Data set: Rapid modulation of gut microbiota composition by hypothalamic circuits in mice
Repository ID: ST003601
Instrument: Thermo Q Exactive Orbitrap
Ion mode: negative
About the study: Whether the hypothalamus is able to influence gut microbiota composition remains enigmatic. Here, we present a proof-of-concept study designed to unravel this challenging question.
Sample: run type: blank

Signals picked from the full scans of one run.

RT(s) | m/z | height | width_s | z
457 | 189.871 | 6.5e4 | 64 | -
457 | 188.859 | 5.0e4 | 80 | -
457 | 160.852 | 4.8e4 | 32 | -
457 | 819.551 | 4.6e4 | 74 | -
457 | 423.275 | 3.9e4 | 90 | -
457 | 138.908 | 3.2e4 | 55 | -
457 | 185.846 | 2.9e4 | 52 | -
461 | 122.896 | 1.8e5 | 71 | -
461 | 136.911 | 1.0e5 | 119 | -
461 | 160.838 | 8.3e4 | 35 | -
461 | 238.021 | 3.9e4 | 103 | -
461 | 286.912 | 3.1e4 | 42 | -
464 | 190.856 | 3.7e4 | 48 | -
467 | 160.880 | 3.8e4 | 48 | -
470 | 259.823 | 6.1e4 | 26 | -
470 | 319.827 | 5.6e4 | 39 | -
470 | 122.026 | 5.1e4 | 90 | -
470 | 194.083 | 4.3e4 | 183 | -
470 | 185.057 | 4.1e4 | 61 | -
470 | 210.868 | 3.8e4 | 99 | -
470 | 187.109 | 3.5e4 | 32 | -
470 | 793.536 | 3.3e4 | 23 | -
470 | 176.029 | 3.1e4 | 61 | -
470 | 186.935 | 2.6e4 | 23 | -
474 | 196.812 | 9.0e4 | 32 | -
474 | 246.848 | 6.2e4 | 29 | -
474 | 826.561 | 5.9e4 | 32 | -
474 | 92.011 | 5.7e4 | 26 | -
474 | 287.777 | 5.3e4 | 19 | -
474 | 220.835 | 4.9e4 | 29 | -
474 | 284.838 | 4.7e4 | 39 | -
474 | 255.808 | 4.0e4 | 26 | -
474 | 821.568 | 3.3e4 | 29 | -
474 | 124.042 | 3.3e4 | 80 | -
477 | 802.562 | 1.7e5 | 32 | 1
477 | 213.890 | 1.3e5 | 26 | -
477 | 178.835 | 5.1e4 | 26 | -
477 | 167.838 | 4.7e4 | 19 | -
477 | 73.971 | 4.5e4 | 170 | -
477 | 279.858 | 3.0e4 | 19 | -
477 | 299.919 | 2.5e4 | 42 | -
477 | 175.062 | 2.0e4 | 29 | -
480 | 283.131 | 1.7e5 | 23 | -
480 | 223.840 | 7.5e4 | 29 | -
480 | 282.841 | 6.6e4 | 48 | -
480 | 291.771 | 5.3e4 | 16 | -
480 | 219.841 | 4.2e4 | 39 | -
480 | 828.575 | 3.3e4 | 16 | -
480 | 144.979 | 2.4e4 | 22 | -
483 | 125.874 | 1.6e5 | 42 | -
483 | 265.850 | 1.5e5 | 39 | -
483 | 260.816 | 1.4e5 | 29 | -
483 | 127.871 | 1.2e5 | 29 | -
483 | 830.593 | 1.1e5 | 26 | -
483 | 267.848 | 1.0e5 | 45 | -
483 | 215.887 | 8.2e4 | 29 | -
483 | 176.838 | 7.0e4 | 29 | -
483 | 200.806 | 5.6e4 | 35 | -
483 | 203.845 | 5.5e4 | 22 | -
483 | 792.534 | 5.4e4 | 42 | -
483 | 203.800 | 5.3e4 | 32 | -
483 | 184.876 | 4.8e4 | 19 | -
483 | 161.851 | 4.5e4 | 13 | -
483 | 217.850 | 4.4e4 | 19 | -
483 | 820.560 | 4.2e4 | 39 | -
483 | 316.833 | 4.1e4 | 22 | -
483 | 179.058 | 4.0e4 | 61 | -
483 | 834.550 | 3.9e4 | 19 | -
486 | 182.998 | 1.8e5 | 55 | -
486 | 183.005 | 8.6e4 | 35 | -
486 | 289.774 | 6.8e4 | 29 | -
486 | 137.988 | 6.5e4 | 151 | -
486 | 244.851 | 5.8e4 | 22 | -
486 | 137.026 | 5.3e4 | 64 | -
486 | 220.853 | 5.3e4 | 39 | -
486 | 231.943 | 4.0e4 | 26 | -
486 | 84.944 | 3.8e4 | 167 | -
486 | 179.842 | 3.7e4 | 29 | -
486 | 293.176 | 2.9e4 | 29 | -
486 | 168.877 | 2.6e4 | 19 | -
490 | 317.830 | 2.2e5 | 32 | -
490 | 182.898 | 9.0e4 | 42 | -
490 | 220.873 | 6.9e4 | 19 | -
493 | 168.888 | 1.7e5 | 35 | -
493 | 228.983 | 1.2e5 | 61 | -
493 | 159.846 | 1.2e5 | 16 | -
493 | 240.911 | 1.1e5 | 64 | -
493 | 192.930 | 8.3e4 | 77 | -
493 | 197.964 | 5.5e4 | 35 | -
493 | 183.849 | 5.3e4 | 109 | -
493 | 139.016 | 4.5e4 | 35 | -
493 | 114.991 | 4.1e4 | 35 | -
493 | 174.042 | 3.5e4 | 19 | -
493 | 297.823 | 3.3e4 | 35 | -
496 | 215.033 | 2.2e5 | 16 | -
496 | 187.871 | 1.2e5 | 38 | -
496 | 191.863 | 8.1e4 | 22 | -
496 | 242.052 | 6.9e4 | 35 | -
496 | 217.030 | 6.1e4 | 19 | -
496 | 199.887 | 5.3e4 | 119 | -
